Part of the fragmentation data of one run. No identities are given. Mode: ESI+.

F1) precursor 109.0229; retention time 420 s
86.0071/10; 87.0047/100; 96.0099/29

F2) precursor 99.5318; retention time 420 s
56.9657/100; 79.0186/21; 87.0047/22; 88.0238/24; 96.0101/9

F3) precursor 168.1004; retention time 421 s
56.9657/4; 84.9604/100; 102.9708/26; 120.9811/12; 136.0759/14; 143.9970/5

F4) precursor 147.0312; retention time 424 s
56.9658/18; 72.0817/4; 95.0498/9; 97.0083/12; 97.9921/5; 100.0764/5; 112.0288/10; 113.0603/6; 122.0199/8; 123.9650/11; 124.0155/100; 142.0259/26; 147.0313/4

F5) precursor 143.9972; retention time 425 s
56.9658/18; 79.0187/47; 84.9605/80; 88.0240/79; 97.0083/10; 97.0292/10; 102.9709/19; 120.0242/6; 120.9814/9; 121.9668/7; 122.0198/100

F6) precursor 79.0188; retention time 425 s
56.9658/100; 67.5108/33; 76.5160/47

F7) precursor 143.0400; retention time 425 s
56.9658/22; 70.0134/7; 79.0187/83; 84.9605/57; 88.0240/100; 97.0292/9; 102.9709/14; 120.0241/10; 120.9814/6

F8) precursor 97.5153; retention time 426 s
56.0504/4; 56.9658/57; 72.9379/16; 87.0049/100; 90.9485/5; 96.0102/30

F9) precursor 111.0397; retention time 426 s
56.9657/44; 72.9379/7; 77.0135/8; 77.9992/4; 79.0186/23; 87.0048/100; 88.0048/9; 88.0239/37; 96.0100/36; 97.0101/16

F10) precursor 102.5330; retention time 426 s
56.9657/100; 79.0187/23; 88.0239/39; 97.0290/6

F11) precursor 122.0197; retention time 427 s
56.9657/60; 70.0133/12; 79.0186/100; 88.0238/64

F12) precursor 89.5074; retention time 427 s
56.9657/100; 79.0186/8

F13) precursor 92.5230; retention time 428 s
56.9659/8; 58.9618/8; 60.9586/100; 90.0205/6

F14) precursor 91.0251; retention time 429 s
56.9658/100; 79.0187/6; 88.0239/11

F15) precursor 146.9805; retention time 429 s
64.9282/12; 97.0082/10; 122.0197/9; 123.9647/53; 124.0153/100; 142.0257/27

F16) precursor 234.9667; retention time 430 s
84.9603/12; 155.0080/26; 182.2189/6; 188.9252/36; 193.9302/14; 211.9409/100; 230.9600/7

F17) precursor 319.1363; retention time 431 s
50.3010/7; 59.5958/5; 84.3002/6; 86.8100/6; 192.7512/6; 240.0259/11; 272.6228/7; 285.8942/12; 319.1369/100

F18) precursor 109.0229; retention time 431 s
86.0071/9; 87.0048/100; 96.0100/31

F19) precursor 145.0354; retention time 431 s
62.9299/8; 84.9603/23; 97.0081/11; 100.0762/11; 102.9707/7; 121.9665/32; 122.0195/100

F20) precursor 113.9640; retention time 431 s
56.9656/5; 69.0707/6; 71.0299/100; 72.9379/30; 80.0351/55; 90.9483/20; 91.0580/9; 108.9585/5

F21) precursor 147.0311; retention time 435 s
56.9657/15; 64.9282/9; 97.0082/9; 102.0212/10; 112.0383/11; 122.0197/8; 123.0446/12; 123.9648/44; 124.0153/100; 142.0258/24; 147.0308/5

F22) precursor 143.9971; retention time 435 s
56.9657/20; 62.9300/7; 70.0134/4; 79.0187/53; 84.9605/62; 88.0239/100; 97.0083/9; 97.0291/13; 102.9709/17; 120.0241/6; 120.9814/7; 121.9666/31; 122.0197/93

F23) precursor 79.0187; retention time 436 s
56.9657/100; 61.0404/5; 67.5108/34; 76.5160/51

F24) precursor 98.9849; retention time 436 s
56.9657/100; 79.0186/17; 87.0048/42; 88.0240/28; 96.0101/20; 98.9849/98

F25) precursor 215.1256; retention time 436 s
88.0401/4; 90.9042/5; 92.0860/3; 131.9297/4; 149.9410/16; 151.9381/15; 157.0257/6; 159.0065/3; 159.9477/3; 215.1258/100

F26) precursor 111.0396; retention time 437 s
56.9655/31; 72.9377/8; 79.0185/18; 87.0045/100; 88.0048/9; 88.0236/26; 96.0098/36; 97.0098/13; 98.0077/7

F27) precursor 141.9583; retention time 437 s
56.9655/18; 70.0130/6; 79.0184/75; 88.0236/100; 97.0288/11; 120.0238/7

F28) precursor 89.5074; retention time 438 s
56.9657/100; 79.0186/9

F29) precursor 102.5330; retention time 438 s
56.9657/100; 79.0186/25; 88.0239/43; 97.0291/6

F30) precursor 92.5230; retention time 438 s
56.9657/13; 58.9618/11; 60.9586/100; 71.0299/11; 81.0153/6

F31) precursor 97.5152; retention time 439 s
56.0504/21; 56.9658/86; 72.9380/18; 87.0048/100; 90.9485/5; 96.0101/35

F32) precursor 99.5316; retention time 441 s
56.9656/100; 79.0185/24; 87.0045/18; 88.0236/37; 96.0100/5

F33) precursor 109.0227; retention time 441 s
86.0069/9; 87.0045/100; 96.0097/28

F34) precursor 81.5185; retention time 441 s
56.9655/100; 59.5220/7; 67.5106/24; 68.5271/9; 71.0297/26; 76.5157/51

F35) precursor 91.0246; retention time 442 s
56.9656/100; 88.0238/7

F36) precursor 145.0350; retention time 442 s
62.9297/4; 84.9602/21; 90.0201/4; 97.0079/9; 102.9705/5; 121.9663/23; 122.0193/100

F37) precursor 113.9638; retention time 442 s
71.0297/100; 72.9378/20; 80.0349/51; 90.9481/12; 91.0578/8; 108.9585/4

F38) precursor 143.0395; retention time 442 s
56.9656/21; 70.0131/8; 79.0184/85; 84.9602/33; 88.0236/100; 97.0288/9; 102.9706/8; 120.0237/7

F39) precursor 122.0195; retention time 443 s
56.9656/58; 70.0132/12; 79.0184/100; 88.0236/61

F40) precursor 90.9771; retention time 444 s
56.9656/100; 88.0237/11

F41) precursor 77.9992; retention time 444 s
56.9655/100; 60.0451/14; 67.5106/29

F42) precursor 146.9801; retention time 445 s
64.9280/7; 97.0080/9; 103.0413/5; 122.0193/9; 123.9644/34; 124.0150/100; 142.0254/25

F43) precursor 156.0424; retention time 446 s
56.9657/43; 72.9380/81; 84.9605/7; 90.9484/60; 97.9920/7; 108.9589/16; 113.9642/92; 114.9656/6; 115.9647/14; 116.0026/6; 131.9747/100; 132.9765/9; 133.9754/12; 156.0419/19

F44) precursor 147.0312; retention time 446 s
64.9279/7; 97.0080/7; 122.0195/7; 123.0230/4; 123.9646/31; 124.0151/100; 142.0255/24; 147.0310/4

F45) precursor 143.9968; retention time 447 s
56.9656/26; 70.0132/7; 79.0185/84; 84.9603/51; 88.0237/100; 97.0081/8; 97.0289/10; 102.9706/14; 120.0238/6; 120.9811/5; 121.9664/23; 122.0194/86

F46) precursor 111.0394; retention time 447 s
56.9656/24; 72.9377/6; 77.0134/4; 79.0185/14; 86.0186/4; 87.0046/100; 88.0048/5; 88.0237/20; 96.0098/33; 97.0099/13; 98.0078/5

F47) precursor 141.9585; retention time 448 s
56.9656/18; 70.0132/6; 79.0185/76; 88.0237/100; 97.0289/10; 120.0239/7

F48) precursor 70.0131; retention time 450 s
52.4259/19; 56.9655/100; 58.8401/22; 63.9273/18

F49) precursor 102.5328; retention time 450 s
56.9656/100; 79.0185/26; 88.0237/36; 97.0288/5

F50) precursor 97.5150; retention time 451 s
56.0503/28; 56.9656/98; 72.9377/7; 86.0071/7; 87.0047/100; 90.9481/6; 96.0097/25

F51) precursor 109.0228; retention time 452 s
86.0070/8; 87.0046/100; 96.0098/28

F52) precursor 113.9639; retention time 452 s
69.0705/5; 71.0298/100; 72.9378/13; 80.0350/47; 90.9483/10; 91.0579/8

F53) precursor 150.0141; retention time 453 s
86.9930/5; 87.0046/26; 96.0099/5; 97.0082/8; 99.0038/27; 100.0249/12; 105.0038/12; 118.0352/17; 122.0195/100; 125.9613/11; 128.0195/33; 132.0037/4; 132.0448/8; 146.0296/19; 150.0142/83

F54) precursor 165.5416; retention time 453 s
56.9657/14; 84.9603/6; 97.9919/13; 102.0224/5; 107.0498/100; 107.0610/13; 108.0532/4; 116.0024/24; 120.0329/6; 120.0813/81; 123.0447/10; 124.0152/11; 124.0874/39; 134.0128/9; 141.9789/21; 142.0262/10; 142.9671/18; 148.0873/10; 159.9918/19

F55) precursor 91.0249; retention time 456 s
56.9657/100; 67.5107/37; 76.5160/56; 79.0187/5; 85.5211/9; 88.0239/14

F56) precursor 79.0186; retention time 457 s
56.9658/100; 61.0406/4; 67.5108/31; 76.5160/50

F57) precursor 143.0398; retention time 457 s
56.9657/22; 70.0132/7; 79.0186/82; 84.9604/32; 88.0238/100; 97.0290/10; 102.9708/8; 120.0240/5

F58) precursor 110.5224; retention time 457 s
56.9657/13; 72.9379/6; 79.0186/8; 87.0047/100; 88.0237/8; 96.0099/30; 97.0101/4

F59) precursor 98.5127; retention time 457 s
56.9657/89; 57.0456/100; 72.9381/5; 79.0185/4; 87.0048/44; 88.0238/29; 96.0099/14

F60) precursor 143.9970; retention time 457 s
56.9657/25; 70.0133/7; 79.0186/70; 84.9604/57; 88.0238/100; 97.0082/5; 97.0291/11; 102.9709/12; 120.0239/4; 121.9665/13; 122.0196/63

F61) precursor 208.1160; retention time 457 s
119.0718/5; 147.0665/69; 147.0995/12; 148.0711/6; 162.1108/10; 191.0897/100; 192.0940/10

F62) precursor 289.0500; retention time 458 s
56.9658/7; 84.9604/7; 192.0332/7; 215.0497/6; 217.0652/21; 233.0602/6; 235.0756/33; 243.0427/10; 249.0623/11; 261.0550/100; 262.0591/10; 279.0656/82; 280.0699/7

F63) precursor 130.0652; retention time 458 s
77.9994/5; 86.0071/5; 87.0047/100; 96.0099/23; 113.9642/14; 130.0654/28

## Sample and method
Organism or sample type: Equus caballus
Health: equine metabolic syndrome (EMS treated group)
Method: dd-MS2 acquisition
Material: blood plasma
Dataset: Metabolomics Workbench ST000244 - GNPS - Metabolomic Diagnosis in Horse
